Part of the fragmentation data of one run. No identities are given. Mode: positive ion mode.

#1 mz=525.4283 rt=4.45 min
ions:
  59.0623: 6
  184.0725: 18
  185.0756: 5
  312.3259: 100
  480.3758: 7
  484.3470: 3
  507.3591: 5
  525.4222: 16

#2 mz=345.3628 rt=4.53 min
ions:
  199.0271: 7
  228.0985: 7
  251.0428: 6
  262.9821: 11
  305.3190: 9
  321.3153: 9
  327.0765: 51
  327.0969: 9
  327.1981: 7
  328.0789: 10
  340.3479: 100
  340.3731: 5

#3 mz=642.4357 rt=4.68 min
ions:
  119.0848: 15
  147.1153: 4
  223.0508: 3
  229.0018: 6
  279.1117: 2
  361.0971: 5
  374.2299: 2
  385.2932: 7
  417.1598: 100
  487.3398: 4
  491.3338: 3
  505.3516: 12
  511.1898: 3
  512.1928: 8
  513.1958: 11
  568.2526: 4
  569.2585: 12
  624.3220: 5
  624.4698: 5
  625.3214: 80
  625.4097: 70
  642.4392: 29

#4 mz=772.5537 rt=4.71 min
ions:
  184.0728: 18
  335.1785: 2
  433.1541: 3
  453.1260: 2
  509.1849: 8
  565.2509: 5
  621.3091: 59
  708.4159: 21
  722.4300: 84
  754.5334: 2
  772.5460: 100

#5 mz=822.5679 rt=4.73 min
ions:
  184.0726: 29
  804.5564: 17
  812.5502: 4
  816.5741: 100
  822.5616: 97

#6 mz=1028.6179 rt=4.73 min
ions:
  184.0727: 3
  391.2831: 2
  509.1845: 3
  565.2475: 6
  621.3093: 100
  638.3364: 36
  804.5537: 6
  816.5739: 5
  822.5643: 24
  1028.6113: 8

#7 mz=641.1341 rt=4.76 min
ions:
  455.1280: 3
  456.1302: 2
  510.1873: 3
  511.1906: 10
  512.1931: 12
  567.2529: 5
  568.2560: 12
  623.3164: 14
  624.3196: 100

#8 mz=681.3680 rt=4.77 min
ions:
  223.0512: 2
  271.2048: 3
  279.1140: 4
  335.1769: 5
  453.1227: 6
  509.1852: 25
  565.2480: 22
  621.3094: 100
  679.3611: 2
  681.3716: 6

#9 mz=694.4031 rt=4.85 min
ions:
  74.0968: 10
  184.0738: 2
  253.1965: 3
  271.2044: 3
  307.2410: 1
  325.2544: 2
  326.1617: 1
  335.2373: 5
  353.2479: 22
  371.2574: 27
  389.2685: 21
  509.1829: 1
  565.2399: 2
  579.5351: 34
  611.4940: 2
  621.3101: 7
  629.5150: 2
  634.1750: 1
  646.3029: 11
  646.5394: 6
  649.3326: 2
  694.3984: 100

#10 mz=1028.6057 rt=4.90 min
ions:
  391.2837: 15
  485.3607: 2
  509.1837: 3
  565.2496: 7
  621.3116: 100
  638.3381: 37
  1028.6163: 16

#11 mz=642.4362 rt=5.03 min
ions:
  105.0687: 8
  383.3593: 4
  385.2950: 5
  458.4144: 12
  505.3557: 12
  519.3253: 3
  550.2936: 2
  550.3160: 2
  550.3832: 7
  550.4233: 2
  550.4810: 50
  601.4467: 5
  607.3923: 3
  625.3263: 5
  625.4087: 100
  642.4371: 56

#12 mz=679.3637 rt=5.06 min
ions:
  59.0615: 16
  219.1815: 1
  417.3581: 1
  445.3652: 1
  485.3613: 12
  508.4397: 7
  521.3179: 1
  521.3374: 1
  521.3561: 1
  521.3757: 1
  521.4294: 8
  619.3372: 1
  679.3624: 100

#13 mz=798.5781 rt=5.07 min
ions:
  149.0224: 19
  167.0313: 8
  184.0719: 79
  261.1473: 3
  279.1586: 9
  391.2823: 100
  615.4301: 2
  643.2908: 3
  679.3577: 17
  725.4115: 3
  725.4969: 4
  725.5561: 60
  739.4548: 3
  780.5543: 22
  795.9897: 2

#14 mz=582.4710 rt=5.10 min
ions:
  88.0730: 11
  88.1128: 47
  375.3256: 30
  383.3380: 10
  407.3484: 30
  417.3291: 9
  421.3683: 12
  431.3305: 8
  435.3488: 41
  480.2810: 9
  512.3850: 25
  512.4103: 10
  522.3860: 33
  524.3664: 15
  534.6976: 9
  536.3372: 9
  553.3550: 39
  553.4199: 100
  553.4985: 9
  564.4198: 10
  580.5886: 10
  582.4727: 32

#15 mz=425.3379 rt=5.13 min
ions:
  149.0223: 13
  301.1362: 4
  383.3303: 4
  413.2673: 100
  419.1631: 9
  419.3118: 10
  419.3515: 10
  419.3750: 4
  425.3423: 36

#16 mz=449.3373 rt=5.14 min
ions:
  59.0618: 100
  369.2560: 3
  383.3356: 2
  413.2670: 33
  413.3076: 3
  419.3481: 8
  425.2743: 6
  425.3390: 29
  425.3864: 3
  449.3372: 56

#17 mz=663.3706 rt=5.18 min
ions:
  223.0506: 3
  271.2038: 3
  279.1128: 3
  335.1764: 4
  453.1208: 8
  509.1842: 30
  565.2484: 17
  571.3712: 3
  621.3057: 100
  630.4471: 5
  638.3344: 11
  663.3661: 13

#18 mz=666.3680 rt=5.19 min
ions:
  184.0732: 3
  433.1563: 2
  453.1230: 3
  509.1817: 11
  565.2481: 8
  608.4605: 52
  621.3084: 94
  663.3636: 6
  666.3667: 100

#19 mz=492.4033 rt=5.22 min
ions:
  59.0610: 2
  60.0844: 3
  101.1115: 3
  102.1276: 100
  113.1329: 2
  149.0230: 13
  159.0905: 2
  195.1188: 2
  251.0455: 10
  307.1064: 13
  363.1711: 41
  391.2814: 25
  398.3576: 3
  419.2326: 29
  429.1175: 4
  433.3356: 27
  433.3658: 3
  447.3541: 10
  447.3881: 6
  475.1866: 3
  475.2964: 52
  492.4077: 43

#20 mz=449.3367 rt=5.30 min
ions:
  59.0617: 44
  59.0873: 2
  301.1467: 6
  352.3580: 10
  413.2647: 100
  414.2761: 5
  449.3341: 11

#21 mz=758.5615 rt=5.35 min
ions:
  184.0721: 31
  185.0759: 4
  186.0768: 3
  617.4550: 13
  686.5556: 1
  703.5638: 4
  704.5678: 51
  707.5773: 1
  758.5660: 100

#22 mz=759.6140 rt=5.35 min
ions:
  184.0725: 41
  617.4553: 4
  618.4593: 7
  701.5583: 100
  704.5687: 3

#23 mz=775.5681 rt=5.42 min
ions:
  184.0724: 14
  239.0819: 3
  415.1785: 7
  621.3461: 100
  775.5701: 65

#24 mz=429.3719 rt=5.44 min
ions:
  137.0930: 1
  149.0226: 43
  149.0948: 2
  163.1105: 5
  165.0899: 36
  167.0332: 3
  175.1097: 2
  177.0908: 4
  177.1277: 1
  191.1053: 4
  201.1264: 1
  205.1212: 4
  215.1439: 1
  219.1373: 2
  233.1551: 1
  279.1581: 2
  303.2277: 1
  366.3737: 2
  391.2839: 8
  401.3432: 2
  411.3626: 2
  429.3718: 100

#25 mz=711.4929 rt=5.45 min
ions:
  59.0623: 7
  184.0728: 70
  528.4744: 8
  652.4673: 15
  683.5438: 3
  701.5571: 95
  711.4949: 100

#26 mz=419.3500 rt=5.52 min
ions:
  71.0867: 4
  125.0587: 4
  149.0220: 21
  153.0527: 4
  171.0344: 2
  173.0476: 1
  177.0054: 2
  177.0401: 4
  195.0174: 6
  195.0540: 4
  201.0447: 1
  219.0553: 14
  237.0597: 1
  237.1065: 3
  275.1537: 1
  275.2396: 1
  279.0937: 27
  279.1674: 2
  293.0051: 2
  307.2300: 1
  363.1739: 2
  419.3487: 100

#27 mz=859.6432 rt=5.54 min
ions:
  184.0722: 3
  413.2649: 100
  469.3292: 4
  469.3649: 13
  704.5194: 8
  766.5369: 26
  859.6405: 35

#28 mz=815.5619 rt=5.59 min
ions:
  184.0720: 10
  219.1731: 17
  220.1766: 4
  233.1888: 3
  619.4675: 7
  643.4675: 2
  743.4572: 8
  757.5475: 5
  767.4577: 2
  802.5368: 100
  804.5482: 11
  815.5635: 23

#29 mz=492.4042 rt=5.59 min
ions:
  71.0853: 5
  85.1052: 5
  102.1276: 78
  149.0241: 28
  165.0896: 4
  307.1092: 10
  363.1729: 80
  419.2369: 82
  429.3679: 100
  447.3384: 24
  447.3775: 18
  475.2932: 69
  492.3980: 96

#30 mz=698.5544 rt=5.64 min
ions:
  184.0728: 67
  262.2525: 7
  518.4911: 9
  536.5046: 2
  671.5479: 3
  680.5479: 15
  689.5577: 100
  698.5505: 8

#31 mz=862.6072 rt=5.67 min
ions:
  184.0728: 13
  804.5537: 100
  842.5771: 48
  862.6066: 20

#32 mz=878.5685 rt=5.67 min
ions:
  184.0728: 13
  518.4922: 1
  536.5024: 2
  601.5187: 13
  694.4854: 1
  695.4949: 3
  804.5535: 36
  819.4880: 3
  842.5768: 2
  860.6031: 2
  861.5505: 2
  862.6039: 5
  878.5667: 100

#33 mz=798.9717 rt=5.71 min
ions:
  184.0719: 20
  547.4688: 2
  555.5192: 3
  569.4518: 8
  573.5252: 3
  693.4445: 7
  752.5199: 100

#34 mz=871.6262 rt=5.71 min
ions:
  88.0764: 2
  88.1125: 8
  184.0719: 31
  391.2781: 2
  496.3470: 2
  569.4545: 2
  611.5411: 4
  693.4534: 5
  752.5198: 44
  754.5461: 3
  756.5561: 3
  780.5555: 4
  781.5565: 3
  782.5720: 2
  784.5641: 3
  798.5624: 77
  799.5649: 43
  854.5699: 11
  871.6158: 100

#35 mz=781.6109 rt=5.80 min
ions:
  124.9991: 4
  184.0725: 100
  185.0753: 28
  779.0516: 9

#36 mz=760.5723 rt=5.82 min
ions:
  124.9994: 1
  184.0725: 33
  185.0750: 10
  186.0768: 6
  187.0784: 1
  619.4665: 2
  758.5586: 37
  760.5706: 100

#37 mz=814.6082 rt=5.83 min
ions:
  184.0721: 33
  673.5065: 4
  756.5529: 100
  780.5507: 10
  781.5573: 10
  792.5540: 59
  814.6036: 25

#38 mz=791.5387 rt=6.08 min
ions:
  124.9995: 3
  184.0725: 100
  185.0743: 2
  369.3511: 31
  370.3542: 31
  404.3876: 12
  405.3907: 13
  732.4600: 2
  732.5564: 2
  733.5563: 30
  754.5355: 5
  756.5513: 81
  778.5353: 2

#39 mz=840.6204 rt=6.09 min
ions:
  184.0722: 24
  599.5038: 3
  621.4832: 15
  745.4749: 16
  782.5676: 100
  804.5509: 100
  806.5663: 6
  807.5689: 3
  840.6172: 33

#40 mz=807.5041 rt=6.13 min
ions:
  86.0969: 3
  124.9992: 8
  184.0722: 100
  184.8502: 3
  184.8625: 3
  184.9592: 6
  185.0745: 28
  496.3383: 3
  497.3398: 3
  804.9867: 20

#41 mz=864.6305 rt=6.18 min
ions:
  184.0722: 27
  806.5679: 100
  856.5836: 54
  864.6186: 18

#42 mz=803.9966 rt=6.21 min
ions:
  184.0719: 72
  185.0747: 6
  599.5033: 3
  621.4828: 30
  705.5874: 36
  745.4745: 33
  758.5674: 17
  759.5703: 4
  782.5681: 75
  783.5692: 100
  784.5742: 42
  785.5750: 4

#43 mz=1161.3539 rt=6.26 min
ions:
  184.0727: 27
  185.0760: 6
  186.0778: 2
  758.5680: 52
  759.5701: 10
  780.5477: 3
  781.5526: 2
  782.5679: 100
  783.5701: 18
  784.5741: 29

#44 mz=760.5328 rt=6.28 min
ions:
  124.9994: 4
  184.0729: 100
  185.0759: 35
  186.0774: 16
  758.1413: 7
  758.5677: 5

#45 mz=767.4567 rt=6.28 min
ions:
  184.0726: 44
  185.0755: 8
  186.0772: 3
  626.5145: 4
  758.5694: 100
  759.5724: 48
  760.5750: 28

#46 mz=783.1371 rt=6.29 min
ions:
  86.0972: 3
  124.9995: 8
  184.0727: 100
  184.8502: 2
  184.9602: 5
  185.0751: 19
  496.3380: 2
  780.0597: 3
  781.0627: 9

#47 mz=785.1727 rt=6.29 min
ions:
  124.9989: 3
  184.0730: 100
  185.0758: 25
  186.0769: 11
  783.0621: 2
  783.5719: 9

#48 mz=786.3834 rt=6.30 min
ions:
  124.9994: 3
  184.0725: 100
  185.0759: 31
  186.0764: 24
  187.0799: 4
  784.5771: 31

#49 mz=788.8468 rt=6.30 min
ions:
  184.0721: 15
  185.0755: 5
  186.0761: 4
  785.5819: 13
  786.5840: 100

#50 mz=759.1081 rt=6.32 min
ions:
  86.0971: 4
  124.9995: 9
  184.0726: 100
  184.8503: 2
  184.8634: 2
  184.9601: 5
  185.0749: 19
  496.3392: 2
  756.1370: 4
  757.1394: 8

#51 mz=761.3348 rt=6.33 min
ions:
  124.9991: 3
  184.0731: 100
  185.0758: 31
  186.0770: 18
  759.1408: 3
  759.5712: 9

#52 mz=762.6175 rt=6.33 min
ions:
  184.0728: 100
  185.0759: 44
  186.0770: 41
  187.0796: 8
  760.1454: 4
  760.5754: 12

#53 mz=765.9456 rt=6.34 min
ions:
  579.5336: 18
  580.5378: 10
  623.5035: 100
  624.5070: 48
  625.5109: 17

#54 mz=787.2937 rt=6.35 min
ions:
  124.9988: 3
  184.0727: 100
  185.0756: 33
  186.0771: 19
  624.5063: 10
  625.5087: 4
  765.5251: 5
  766.5314: 4
  785.0842: 3

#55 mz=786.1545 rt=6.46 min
ions:
  124.9994: 4
  184.0729: 100
  185.0758: 26
  186.0774: 7
  746.5700: 2
  783.0685: 2
  784.0707: 4

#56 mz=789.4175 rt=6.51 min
ions:
  124.9978: 3
  184.0726: 100
  185.0757: 43
  186.0769: 48
  187.0789: 13
  647.5016: 6
  648.4997: 9
  649.5128: 3
  745.4760: 4
  746.4718: 3
  768.5540: 3
  772.5822: 6
  784.5833: 6
  785.5964: 4
  786.0945: 3
  787.5908: 19

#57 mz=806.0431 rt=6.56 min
ions:
  184.0722: 100
  185.0749: 2
  623.4976: 5
  747.4884: 4
  784.5821: 28
  785.5852: 28
  786.5890: 12
  796.5812: 43

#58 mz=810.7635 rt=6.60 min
ions:
  86.0972: 3
  124.9995: 7
  184.0729: 100
  184.8505: 3
  184.8645: 2
  184.9604: 5
  185.0752: 24
  186.0774: 12
  522.3547: 3
  808.0016: 16

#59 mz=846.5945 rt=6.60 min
ions:
  124.9996: 2
  184.0728: 45
  185.0755: 4
  186.0782: 2
  786.4760: 1
  787.4680: 2
  810.5970: 31
  811.6076: 1
  846.6002: 100

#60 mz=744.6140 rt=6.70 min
ions:
  184.0731: 100
  185.0763: 4
  735.5735: 29

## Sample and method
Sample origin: Mus musculus
Run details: time: 10 months; treatment: maternal control diet plus BPA; material: plasma
Dataset: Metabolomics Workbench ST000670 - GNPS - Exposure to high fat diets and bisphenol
